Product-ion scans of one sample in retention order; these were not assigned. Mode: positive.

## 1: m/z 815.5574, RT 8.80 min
above 25% of base peak: 184.0743 | below 25%: 158.9641; 185.0789; 336.9253; 404.9158; 417.3054; 435.3418; 812.5532; 813.4447; 813.6471

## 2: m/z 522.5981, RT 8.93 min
above 25% of base peak: 95.0858; 182.9079; 184.8825; 225.1559; 268.2987; 270.3177; 271.3167; 296.2610; 298.2681; 298.3512; 321.2067; 355.2891; 479.3406; 480.3352; 481.3511; 482.3519; 483.2753; 483.3512; 484.3261; 484.3785; 485.3403; 519.4004; 519.4464; 520.3547; 520.4008

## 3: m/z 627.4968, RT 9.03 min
above 25% of base peak: 427.3227; 627.4968 | below 25%: 142.9405; 158.9651; 174.9566; 184.8933; 185.8958; 200.9586; 216.9225; 218.9220; 226.9515; 262.0893; 311.2905; 312.2936; 317.2471; 329.2107; 340.3603; 341.3372; 349.2375; 389.2230; 397.1701; 427.2444; 428.3125; 430.2894; 445.3210; 457.2540; 542.0092; 561.2811; 571.4280; 624.6332; 625.3778; 625.4888; 625.5322; 625.6358

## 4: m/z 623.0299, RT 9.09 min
above 25% of base peak: 393.9671; 413.9757; 475.9924; 477.9861; 540.0045; 558.0174; 623.0388 | below 25%: 125.9882; 158.9624; 204.9785; 216.9162; 217.9243; 226.9506; 267.9437; 269.9464; 291.9438; 311.2836; 331.9333; 331.9577; 340.3502; 351.9488; 415.9673; 455.9848; 457.9719; 476.9975; 493.9990; 538.0003; 539.8550; 540.9753; 540.9996; 559.0142; 619.4385; 620.4108; 621.3130; 621.4419; 621.4944

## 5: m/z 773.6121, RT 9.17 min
above 25% of base peak: 184.0756; 226.9517; 341.2061; 373.2336; 405.2604; 773.6027 | below 25%: 145.0987; 164.9205; 175.1069; 200.9560; 213.1270; 216.9194; 226.8879; 232.9097; 259.9859; 261.1124; 262.2555; 279.1593; 301.1302; 341.1600; 342.1840; 350.2115; 358.2087; 362.9327; 373.1853; 374.2371; 405.1993; 406.2589; 407.2583; 592.5602; 655.4689; 741.5828; 770.6297; 771.4379; 771.6057; 771.6735

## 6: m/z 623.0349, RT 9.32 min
above 25% of base peak: 455.9946; 477.9854; 540.0066; 558.0206; 623.0363 | below 25%: 145.9964; 164.9245; 169.0514; 216.9310; 226.9583; 287.9113; 325.2200; 331.8979; 331.9533; 340.3522; 342.2084; 351.9601; 373.9249; 391.9729; 393.9560; 413.9657; 414.9784; 415.9742; 457.9690; 475.9696; 476.0206; 478.9835; 541.0087; 555.3140; 557.9517; 558.9892; 620.3247; 620.4493; 620.5659; 621.4182; 621.4711

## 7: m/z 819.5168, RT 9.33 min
above 25% of base peak: 762.4458; 763.4490 | below 25%: 158.9566; 226.9489; 599.3577; 707.3933; 764.3760; 764.4526

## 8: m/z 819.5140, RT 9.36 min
above 25% of base peak: 762.4478; 763.4485 | below 25%: 707.3950; 763.3259; 764.4432; 819.5179

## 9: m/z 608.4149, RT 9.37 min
above 25% of base peak: 608.4184 | below 25%: 122.0982; 134.9913; 158.9678; 200.9552; 226.9591; 328.2357; 336.9182; 345.1299; 457.2061; 457.2577; 550.3594; 569.2834; 569.3707; 587.3445; 605.4648; 606.4360; 606.5078; 606.5607; 606.6102

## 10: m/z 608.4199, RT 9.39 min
above 25% of base peak: 608.4183 | below 25%: 128.9574; 200.9476; 227.1027; 256.1805; 268.9364; 317.2061; 538.2804; 555.2894; 569.3652; 605.4236; 605.4713; 606.4591; 606.5253

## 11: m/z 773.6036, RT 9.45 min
above 25% of base peak: 341.2038; 405.2578; 773.6002 | below 25%: 135.1206; 184.0770; 204.1427; 341.1519; 342.2091; 373.2306; 374.2384; 404.2746; 405.1941; 406.2654; 771.3582; 771.4523; 771.5844

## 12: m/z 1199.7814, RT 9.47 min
above 25% of base peak: 1199.7817 | below 25%: 419.1894; 1197.7672

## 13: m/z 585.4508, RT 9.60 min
above 25% of base peak: 585.4506 | below 25%: 95.0658; 135.0029; 158.9650; 175.0165; 302.2275; 327.2227; 366.2898; 416.2056; 421.2389; 499.3898; 529.3848; 570.5064; 583.4378; 583.4770; 583.5203; 583.6029

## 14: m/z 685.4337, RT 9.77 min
above 25% of base peak: 685.4337 | below 25%: 683.5296

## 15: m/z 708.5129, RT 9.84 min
above 25% of base peak: 495.2657; 551.3358; 552.3287; 607.3938; 663.4515 | below 25%: 103.0640; 131.0974; 159.1186; 383.1383; 412.3977; 431.2373; 439.1020; 439.1875; 440.1899; 440.2207; 496.2195; 496.2676; 497.2724; 551.2020; 552.2545; 553.2710; 553.3291; 607.2910; 607.3275; 608.2879; 608.3534; 608.4013; 609.3475; 639.4097; 664.4566; 665.4637; 705.4606; 705.5142

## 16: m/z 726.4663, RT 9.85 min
above 25% of base peak: 685.4359; 686.4393 | below 25%: 687.4434

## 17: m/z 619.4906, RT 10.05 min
above 25% of base peak: 331.9463; 333.9330; 414.9697; 415.9712; 455.9934; 475.9954; 477.9939; 539.9952; 558.0190; 617.5038; 619.4839 | below 25%: 103.0208; 162.9714; 164.9259; 244.9202; 265.9250; 290.9278; 291.9301; 306.9090; 309.9573; 311.9526; 386.9398; 393.9640; 398.2660; 539.8735; 553.4037; 617.4273

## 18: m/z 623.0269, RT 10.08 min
above 25% of base peak: 158.9517; 216.9255; 226.9483; 340.3458; 351.2986; 455.9883; 477.9922; 539.9885; 558.0099; 619.5031; 620.4353; 621.3755; 621.4879 | below 25%: 142.9398; 200.9393; 228.9762; 292.9666; 296.2555; 413.9842; 539.8563; 553.4434

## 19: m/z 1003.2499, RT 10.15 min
above 25% of base peak: 1003.2427 | below 25%: 206.1209; 223.0675; 226.9547; 285.0070; 294.9217; 299.0526; 300.0604; 301.0308; 301.0640; 341.0013; 355.0643; 356.0828; 357.0714; 358.0162; 359.0313; 361.0238; 372.0799; 372.1114; 373.0803; 374.0634; 429.0813; 431.0390; 432.0820; 446.1068; 709.3561; 935.6033

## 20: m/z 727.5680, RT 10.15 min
above 25% of base peak: 359.2184; 360.2202; 685.4257; 686.4394 | below 25%: 158.9682; 193.0932; 193.1294; 271.1460; 297.2787; 305.1248; 344.2552; 361.2268; 395.3247; 409.3091; 592.5220; 660.5779; 685.3308; 686.3078; 687.4390; 688.4474; 711.5605; 725.5308; 725.5804

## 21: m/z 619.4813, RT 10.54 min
above 25% of base peak: 415.9682; 477.9844; 540.0137; 558.0232; 617.4811 | below 25%: 149.9706; 206.9102; 226.9564; 233.1573; 239.1942; 243.9587; 246.9502; 268.9944; 269.9386; 289.9525; 306.9240; 329.9275; 329.9682; 335.1865; 349.9688; 351.9632; 352.9533; 353.9461; 393.9566; 413.9673; 455.9870; 457.9828; 475.9613; 523.3591; 539.9445; 577.4363; 579.4448; 616.5014; 617.4336; 617.5159

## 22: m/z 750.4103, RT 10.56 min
above 25% of base peak: 709.3812; 710.3864; 711.3805 | below 25%: 226.9533; 379.2854; 380.2758; 693.3387; 711.2517; 712.3742; 713.3839; 750.4096

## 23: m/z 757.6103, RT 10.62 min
above 25% of base peak: 226.9484; 371.2534; 388.2754; 389.2771; 713.3825; 757.6087 | below 25%: 175.1353; 216.9248; 350.3246; 352.8936; 369.2322; 372.2471; 373.2337; 389.2135; 389.2446; 390.2583; 391.2531; 404.9057; 699.7852; 712.3660; 713.3298; 739.6019; 740.6180; 741.6116; 755.5558; 755.6220

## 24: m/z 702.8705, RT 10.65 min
above 25% of base peak: 158.9681; 226.9516 | below 25%: 109.1019; 147.1212; 161.1316; 164.0943; 215.1786; 227.9644; 327.2991; 362.9174; 369.3352

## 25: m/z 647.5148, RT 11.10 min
above 25% of base peak: 647.5160 | below 25%: 158.9624; 226.9532; 264.2698; 513.0208; 607.4545; 644.7152; 645.5772

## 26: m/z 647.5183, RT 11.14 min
above 25% of base peak: 647.5182 | below 25%: 373.2428; 644.5361; 645.4360; 645.5267; 645.5822

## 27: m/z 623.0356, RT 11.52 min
above 25% of base peak: 333.9621; 393.9703; 413.9426; 455.9890; 477.9799; 539.9706; 539.9998; 541.0215; 558.0153; 623.0394 | below 25%: 264.2786; 329.9350; 340.3373; 351.9622; 415.9781; 457.9887; 475.9845; 477.9065; 479.0015; 486.9836

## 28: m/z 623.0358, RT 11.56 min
above 25% of base peak: 264.2714; 477.9867; 540.0060; 541.0037; 558.0175; 623.0323 | below 25%: 264.2033; 264.2441; 268.9706; 289.9500; 351.1315; 351.9481; 393.9626; 415.9317; 457.9724; 458.0025; 466.9873; 476.0115; 504.3244; 558.9942

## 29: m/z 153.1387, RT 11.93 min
above 25% of base peak: 153.1406 | below 25%: 96.0460; 96.0852; 97.0896; 111.0916; 125.1087

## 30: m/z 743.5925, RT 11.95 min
above 25% of base peak: 343.2195; 375.2506; 743.5994 | below 25%: 135.0079; 147.1062; 158.9577; 162.1448; 200.9413; 200.9556; 270.9839; 337.0937; 343.1302; 344.1817; 344.2219; 345.2397; 373.2268; 375.1890; 376.2536

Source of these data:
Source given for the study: animalia
MS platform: maXis
Preparation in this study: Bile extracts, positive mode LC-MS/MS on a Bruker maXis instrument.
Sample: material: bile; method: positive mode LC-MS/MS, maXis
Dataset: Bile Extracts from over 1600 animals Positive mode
